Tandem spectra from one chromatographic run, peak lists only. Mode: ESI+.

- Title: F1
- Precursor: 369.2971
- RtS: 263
m/z (Th) | Int.
145.1016 | 5.95
157.1028 | 5.29
163.0714 | 5.42
167.1020 | 5.22
177.1633 | 7.09
191.1051 | 5.15
193.1205 | 6.29
303.2358 | 5.48
310.3102 | 6.69
324.3243 | 5.82
325.3262 | 6.62
352.3615 | 20.00
369.2986 | 100.00
$$$$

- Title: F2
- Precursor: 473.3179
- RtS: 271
m/z (Th) | Int.
145.0995 | 6.38
147.1173 | 13.84
149.0974 | 7.00
151.1127 | 9.48
157.0998 | 6.22
161.1329 | 7.49
165.0898 | 6.51
217.1943 | 16.58
221.1157 | 7.13
245.1864 | 6.35
263.1997 | 10.58
399.2506 | 20.68
400.2576 | 8.11
431.2742 | 26.56
432.2831 | 9.12
435.2260 | 10.49
437.2279 | 8.01
473.3232 | 100.00
$$$$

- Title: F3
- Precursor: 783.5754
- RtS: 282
m/z (Th) | Int.
194.1252 | 5.66
223.1297 | 22.33
234.1583 | 36.82
235.1306 | 6.57
235.1622 | 7.14
263.1601 | 8.70
275.1615 | 74.85
276.1644 | 9.59
303.2312 | 7.87
315.1942 | 13.33
355.2638 | 11.92
385.2716 | 36.18
386.2748 | 13.07
387.2857 | 18.74
401.2664 | 9.29
403.2822 | 100.00
404.2843 | 25.98
423.3114 | 5.98
$$$$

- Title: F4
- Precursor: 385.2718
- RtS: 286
m/z (Th) | Int.
149.1329 | 1.85
161.1316 | 1.51
175.1490 | 1.35
197.0743 | 1.59
343.2257 | 16.59
344.2272 | 6.16
366.3759 | 1.44
383.3140 | 26.86
385.2718 | 100.00
$$$$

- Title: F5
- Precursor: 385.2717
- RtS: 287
m/z (Th) | Int.
197.1340 | 1.62
343.2239 | 21.42
344.2245 | 5.16
366.3699 | 1.94
383.2646 | 1.36
383.3127 | 24.85
385.2721 | 100.00
$$$$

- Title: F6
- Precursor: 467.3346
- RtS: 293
m/z (Th) | Int.
165.0892 | 3.19
173.1345 | 4.16
175.1089 | 3.35
237.1452 | 20.02
393.2614 | 100.00
394.2650 | 27.81
395.2659 | 4.73
465.3558 | 37.30
$$$$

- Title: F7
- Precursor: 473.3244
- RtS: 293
m/z (Th) | Int.
145.1022 | 2.51
147.1154 | 3.93
149.0954 | 2.34
159.1164 | 2.90
163.1123 | 2.64
173.1285 | 2.25
187.1491 | 2.85
197.0791 | 3.41
205.1572 | 11.71
219.1385 | 2.34
261.1463 | 69.97
262.1496 | 10.77
263.1506 | 2.66
279.1610 | 2.47
303.1891 | 2.68
303.2316 | 5.30
435.3058 | 3.24
473.3244 | 100.00
$$$$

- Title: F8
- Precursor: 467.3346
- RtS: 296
m/z (Th) | Int.
223.1288 | 3.66
237.1452 | 23.38
253.1406 | 8.52
393.2613 | 100.00
394.2636 | 19.20
395.2672 | 4.67
465.3536 | 33.54
467.3314 | 6.12
$$$$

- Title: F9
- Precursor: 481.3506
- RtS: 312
m/z (Th) | Int.
163.1090 | 3.32
237.1460 | 16.33
407.2772 | 100.00
408.2813 | 27.54
445.3333 | 3.39
479.3723 | 34.42
$$$$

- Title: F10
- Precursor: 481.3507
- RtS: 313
m/z (Th) | Int.
237.1457 | 24.44
407.2773 | 100.00
408.2790 | 23.28
409.2825 | 3.89
479.3713 | 30.74
481.3564 | 4.64
$$$$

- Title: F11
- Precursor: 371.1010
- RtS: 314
m/z (Th) | Int.
159.1163 | 7.18
161.1367 | 5.65
167.0522 | 13.49
266.9982 | 39.75
268.9812 | 27.32
269.9779 | 9.57
281.0479 | 10.83
283.0314 | 15.28
285.0105 | 100.00
286.0089 | 15.81
287.0093 | 14.88
299.0615 | 50.24
300.0606 | 7.11
301.0598 | 11.10
303.0173 | 6.18
324.3314 | 6.77
355.0714 | 9.37
355.2646 | 5.85
$$$$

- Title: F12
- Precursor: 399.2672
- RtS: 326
m/z (Th) | Int.
145.0992 | 34.18
147.1151 | 29.74
149.0954 | 15.26
149.1321 | 25.02
151.1105 | 21.42
157.0986 | 16.58
159.1152 | 65.97
161.1348 | 18.85
173.1332 | 25.07
175.1483 | 16.52
177.1274 | 28.30
187.1489 | 20.76
191.1424 | 25.61
219.1369 | 14.84
257.2282 | 19.57
285.2192 | 27.22
303.2317 | 100.00
339.2110 | 16.82
$$$$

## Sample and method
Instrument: maXis
This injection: run type: standard; material: synthetic acyl ester mixture with fatty acid C20:3; method: LC-MS/MS, maXis Q-ToF, positive mode
Data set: Synthetic mixtures of acyl esters
